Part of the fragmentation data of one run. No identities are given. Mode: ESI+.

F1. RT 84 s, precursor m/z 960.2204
>20%: [644.010 / 341.199 / 339.184]
5-20%: [645.016 / 358.196 / 357.200 / 342.207 / 340.184]
<5%: [622.022 / 563.490 / 418.883 / 337.159 / 288.884]

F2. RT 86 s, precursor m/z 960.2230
>20%: [644.011 / 341.200 / 339.184]
5-20%: [646.020 / 645.015 / 622.023 / 357.194 / 342.202 / 340.188]
<5%: [734.741 / 358.194 / 343.208 / 339.280]

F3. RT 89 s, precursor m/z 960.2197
>20%: [644.012 / 341.199 / 339.184]
5-20%: [645.019 / 622.045 / 357.196 / 343.216 / 342.200 / 340.184]
<5%: [359.205 / 358.194 / 337.173 / 90.944]

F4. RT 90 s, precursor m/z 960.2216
>20%: [645.017 / 644.011 / 341.200 / 339.182]
5-20%: [622.032 / 357.197 / 342.198 / 340.192]
<5%: [646.025 / 343.218 / 343.173]

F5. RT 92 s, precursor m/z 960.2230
>20%: [644.010 / 341.199 / 339.185]
5-20%: [645.011 / 357.197 / 342.201 / 340.188]
<5%: [646.018 / 643.945 / 622.021 / 358.192 / 341.158]

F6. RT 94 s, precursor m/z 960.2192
>20%: [644.011 / 341.196 / 339.184]
5-20%: [645.012 / 357.197 / 342.206 / 340.189]
<5%: [705.987 / 622.020 / 359.023 / 343.211]

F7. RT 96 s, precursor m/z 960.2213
>20%: [644.011 / 341.198 / 339.183]
5-20%: [645.012 / 622.040 / 358.198 / 357.199 / 342.205 / 340.186]
<5%: [343.219 / 337.174 / 158.945]

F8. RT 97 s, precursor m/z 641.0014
>20%: [641.000 / 603.023 / 602.016 / 325.204]
5-20%: [637.977 / 327.218 / 327.178 / 296.925]

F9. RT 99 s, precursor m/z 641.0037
>20%: [602.022]
5-20%: [641.005 / 622.026 / 603.033 / 562.014 / 341.201 / 339.187 / 327.218 / 325.201]

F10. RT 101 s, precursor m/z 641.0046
>20%: [640.999 / 603.037 / 602.021 / 339.188]
5-20%: [622.030 / 582.009 / 434.862 / 329.200 / 158.940 / 90.948]

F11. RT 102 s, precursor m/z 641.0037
>20%: [602.019]
5-20%: [603.032 / 533.738 / 402.874 / 334.878]

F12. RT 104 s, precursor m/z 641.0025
>20%: [602.022]
5-20%: [641.008 / 622.033 / 602.357 / 582.023 / 427.207]

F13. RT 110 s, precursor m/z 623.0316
>20%: [623.031 / 558.014 / 540.004 / 477.986]
5-20%: [541.006 / 475.990 / 455.983 / 415.965 / 413.971 / 393.964 / 351.951 / 331.945 / 289.930]
<5%: [457.979 / 291.925 / 269.924]

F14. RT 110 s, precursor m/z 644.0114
>20%: [644.011 / 602.020]
5-20%: [622.028 / 540.001 / 457.978 / 455.963]
<5%: [561.995 / 331.155]

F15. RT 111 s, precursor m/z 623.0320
>20%: [623.032 / 558.015 / 540.004 / 477.986 / 475.989]
5-20%: [541.007 / 457.979 / 455.982 / 415.966 / 413.971 / 393.963 / 351.952 / 331.944 / 289.931]
<5%: [373.956 / 353.948 / 311.936 / 287.934 / 269.924]

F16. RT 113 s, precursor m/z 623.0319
>20%: [623.032 / 558.014 / 540.004 / 477.985]
5-20%: [541.005 / 475.991 / 457.977 / 455.983 / 415.966 / 413.971 / 393.963 / 351.951 / 331.943]
<5%: [478.985 / 290.915 / 289.931 / 269.923]

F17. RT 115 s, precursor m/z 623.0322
>20%: [623.031 / 558.014 / 540.004 / 477.985]
5-20%: [541.006 / 475.989 / 455.983 / 415.967 / 413.970 / 393.964 / 351.949 / 331.944 / 289.932]
<5%: [457.978 / 373.957 / 353.946 / 269.922]

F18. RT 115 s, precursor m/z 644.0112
>20%: [644.013 / 602.023]
5-20%: [637.972 / 622.025 / 603.026 / 266.965]
<5%: [539.996 / 236.904]

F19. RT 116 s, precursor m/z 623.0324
>20%: [623.032 / 558.014 / 540.004 / 477.985]
5-20%: [541.006 / 475.990 / 457.979 / 455.983 / 415.966 / 413.970 / 393.964 / 351.952 / 331.944 / 289.931]
<5%: [478.981 / 353.949]

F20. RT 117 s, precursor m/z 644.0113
>20%: [644.013 / 602.022]
5-20%: [637.972 / 622.040 / 603.017 / 325.206]
<5%: [556.791 / 500.936 / 327.223]

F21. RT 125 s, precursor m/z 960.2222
>20%: [644.009 / 341.196 / 339.183]
5-20%: [645.011 / 622.034 / 357.196 / 342.200 / 341.160 / 340.187]
<5%: [782.790 / 583.311 / 380.215 / 344.220 / 343.211]

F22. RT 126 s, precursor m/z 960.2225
>20%: [644.011 / 357.197 / 341.197 / 339.183]
5-20%: [645.012 / 340.186]
<5%: [684.786 / 646.003 / 359.199 / 343.215 / 342.205 / 300.900 / 158.945]

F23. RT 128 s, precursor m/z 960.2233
>20%: [645.013 / 644.011 / 341.199 / 339.183]
5-20%: [357.197 / 343.216 / 342.203 / 340.188]
<5%: [646.032 / 622.040 / 550.827 / 358.197]

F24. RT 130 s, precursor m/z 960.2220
>20%: [644.011 / 341.201 / 339.183]
5-20%: [645.017 / 622.025 / 357.193 / 342.197 / 340.186]
<5%: [800.485 / 746.590 / 358.201 / 343.215 / 339.143 / 158.942]

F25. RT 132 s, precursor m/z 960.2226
>20%: [644.010 / 357.198 / 341.197 / 339.185]
5-20%: [645.016 / 342.198 / 340.186]
<5%: [591.761 / 358.200 / 343.215 / 338.168 / 337.167 / 295.095 / 158.944]

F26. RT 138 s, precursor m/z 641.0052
>20%: [602.024]
5-20%: [622.029 / 603.022 / 540.000 / 457.825 / 327.215 / 236.911]

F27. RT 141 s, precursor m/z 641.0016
>20%: [603.024 / 602.025]
5-20%: [622.052 / 327.212 / 236.908]

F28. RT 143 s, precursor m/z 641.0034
>20%: [622.033 / 602.021 / 339.187]
5-20%: [603.037 / 327.223 / 158.944 / 134.977]

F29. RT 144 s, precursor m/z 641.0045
>20%: [602.020]
5-20%: [622.034 / 603.035 / 540.006 / 342.200 / 339.187 / 327.217 / 320.927]

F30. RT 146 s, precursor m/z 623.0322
>20%: [623.032 / 558.015 / 540.004 / 477.985]
5-20%: [541.005 / 475.989 / 455.983 / 415.966 / 413.970 / 393.964 / 351.951 / 331.943 / 289.931]
<5%: [478.982 / 457.977 / 395.960 / 353.945]

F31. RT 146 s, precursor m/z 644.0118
>20%: [644.008 / 602.023]
5-20%: [622.024 / 538.002 / 393.975]
<5%: [582.012 / 373.168 / 360.853 / 327.218 / 325.199 / 322.892]

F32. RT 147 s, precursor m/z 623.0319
>20%: [623.032 / 558.016 / 540.004 / 477.985 / 393.964]
5-20%: [541.008 / 475.989 / 457.979 / 455.983 / 415.966 / 413.970 / 351.950 / 331.944 / 289.931]
<5%: [478.984 / 395.961 / 373.956 / 353.946]

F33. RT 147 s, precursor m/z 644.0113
>20%: [644.010 / 602.020]
5-20%: [622.029 / 603.050 / 582.012 / 461.011 / 430.891]

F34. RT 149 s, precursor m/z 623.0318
>20%: [623.032 / 558.016 / 540.004 / 477.985]
5-20%: [541.006 / 475.989 / 455.983 / 415.966 / 413.971 / 393.964 / 351.951 / 331.944 / 289.931]
<5%: [457.979 / 353.946 / 329.948 / 269.923]

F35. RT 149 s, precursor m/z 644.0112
>20%: [644.009]
5-20%: [622.029 / 602.035 / 341.198 / 327.220 / 325.203 / 304.896]

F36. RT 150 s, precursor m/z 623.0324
>20%: [623.032 / 558.015 / 540.004 / 477.986]
5-20%: [541.005 / 475.990 / 455.984 / 415.966 / 413.972 / 393.964 / 351.951 / 331.945 / 289.931]
<5%: [478.987 / 457.981]

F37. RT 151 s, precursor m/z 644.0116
>20%: [644.010 / 602.018]
5-20%: [622.033 / 603.031 / 532.776 / 415.000 / 392.109]
<5%: [639.970 / 431.379 / 400.841]

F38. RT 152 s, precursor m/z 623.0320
>20%: [623.031 / 558.015 / 540.004 / 477.985]
5-20%: [541.006 / 475.990 / 455.983 / 415.966 / 413.971 / 393.963 / 351.951 / 331.944]
<5%: [457.978 / 373.956 / 353.945 / 291.927 / 289.930 / 269.924]

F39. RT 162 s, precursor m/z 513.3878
>20%: [513.386 / 116.044]
5-20%: [158.058]
<5%: [455.317 / 454.323 / 418.282 / 324.203 / 240.874 / 191.122 / 175.129 / 161.112 / 117.050 / 93.041 / 79.022]

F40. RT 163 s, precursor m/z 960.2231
>20%: [644.014 / 341.196 / 339.184]
5-20%: [645.017 / 622.031 / 357.192 / 342.202 / 340.191]
<5%: [646.008]

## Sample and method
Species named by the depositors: Rivulariaceae
Mass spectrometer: maXis
Study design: Extracts and solid-phase extraction (SPE) fractions of cyanobacteria (Rivulariaceae) were analysed by LC-MS/MS for molecular networking. The runs include crude extracts, SPE fractions, methanol blanks and QC samples; no treatment comparison is designed.
Sample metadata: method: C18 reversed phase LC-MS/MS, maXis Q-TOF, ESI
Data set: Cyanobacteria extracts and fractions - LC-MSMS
